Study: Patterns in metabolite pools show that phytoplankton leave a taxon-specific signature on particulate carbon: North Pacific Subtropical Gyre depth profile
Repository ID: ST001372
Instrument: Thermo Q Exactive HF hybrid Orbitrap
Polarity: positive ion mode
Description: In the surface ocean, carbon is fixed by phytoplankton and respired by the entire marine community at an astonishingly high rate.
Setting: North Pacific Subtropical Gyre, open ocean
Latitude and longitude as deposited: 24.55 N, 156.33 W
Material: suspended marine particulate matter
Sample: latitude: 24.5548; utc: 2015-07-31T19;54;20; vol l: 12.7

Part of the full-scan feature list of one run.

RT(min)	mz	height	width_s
10.62	321.243	9.9e4	3
10.63	388.244	4.7e4	3
10.64	157.105	4.0e4	151
10.64	389.215	3.9e4	8
10.66	343.154	2.3e5	7
10.67	349.162	5.8e5	7
10.67	365.136	2.9e5	7
10.67	388.212	1.7e5	7
10.67	360.181	1.5e5	7
10.67	105.034	5.8e4	7
10.67	348.161	5.0e4	6
10.67	301.141	4.6e4	6
10.68	94.546	1.2e5	32
10.69	136.062	5.2e5	1
10.69	163.075	3.8e5	7
10.69	141.047	1.8e5	1
10.69	127.039	8.4e4	1
10.69	279.159	6.9e5	6
10.72	277.180	5.2e4	5
10.72	730.495	5.0e4	5
10.72	190.050	1.2e5	9
10.73	326.194	6.9e4	6
10.75	199.988	5.4e5	4
10.75	336.311	7.7e4	3
10.75	319.284	6.4e4	3
10.75	341.266	6.3e4	3
10.77	216.096	4.5e4	7
10.77	475.298	4.5e4	3
10.78	95.050	1.3e5	6
10.78	275.258	8.6e4	2
10.82	199.988	5.1e5	2
10.86	156.991	1.2e5	22
10.86	95.050	8.9e4	8
10.87	389.112	5.0e4	3
10.93	256.264	5.8e4	3
10.93	526.432	4.6e4	3
10.95	319.152	2.0e5	3
10.95	482.406	1.1e5	4
10.95	219.174	5.6e4	8
10.95	283.263	3.9e4	9
10.95	149.023	4.8e5	4
10.95	358.201	3.1e5	3
10.95	91.055	2.4e5	3
10.95	335.125	1.8e5	3
10.95	190.050	1.5e5	4
10.95	205.086	5.8e4	3
10.97	438.379	2.5e5	3
10.97	443.335	8.9e4	3
10.98	421.353	4.7e4	4
10.99	297.243	4.2e4	7
11.00	377.326	1.1e5	3
11.00	399.308	8.3e4	3
11.00	788.537	5.4e4	5
11.00	422.384	5.0e4	4
11.00	394.353	3.1e5	4
11.01	350.327	1.6e5	4
11.01	355.282	1.3e5	4
11.01	339.308	5.3e4	3
11.01	333.300	4.0e4	5
11.02	195.550	7.0e4	15
11.02	174.128	4.7e4	568
11.03	208.575	6.4e5	13
11.03	196.048	5.7e5	13
11.03	100.113	5.0e5	597
11.03	185.115	4.0e5	15
11.03	199.181	4.0e5	11
11.03	187.126	3.0e5	10
11.03	198.185	2.5e5	13
11.03	95.050	2.3e5	3
11.03	188.564	1.6e5	5
11.03	169.141	1.5e5	24
11.03	228.232	1.3e5	12
11.03	186.185	1.3e5	17
11.03	180.073	1.2e5	12
11.03	113.060	1.2e5	8
11.03	156.991	1.1e5	3
11.03	192.062	1.0e5	444
11.03	216.096	1.0e5	4
11.03	179.064	5.8e4	12
11.03	144.138	5.5e4	24
11.03	213.160	5.2e4	23
11.03	237.020	4.9e4	306
11.03	158.097	4.4e4	10
11.03	178.036	4.2e4	13
11.03	164.136	2.0e5	20
11.03	107.071	1.8e5	15
11.03	274.090	8.1e4	6
11.03	167.548	6.6e4	10
11.03	199.054	6.0e4	12
11.03	309.131	5.6e4	9
11.03	189.060	4.8e4	11
11.04	199.988	5.1e5	29
11.04	554.257	4.4e4	6
11.04	223.988	3.4e5	735
11.04	519.220	9.7e4	5
11.04	159.030	4.3e4	14
11.08	95.050	1.6e5	7
11.08	178.123	4.0e4	244
11.09	188.563	1.3e5	7
11.12	143.060	2.3e5	323
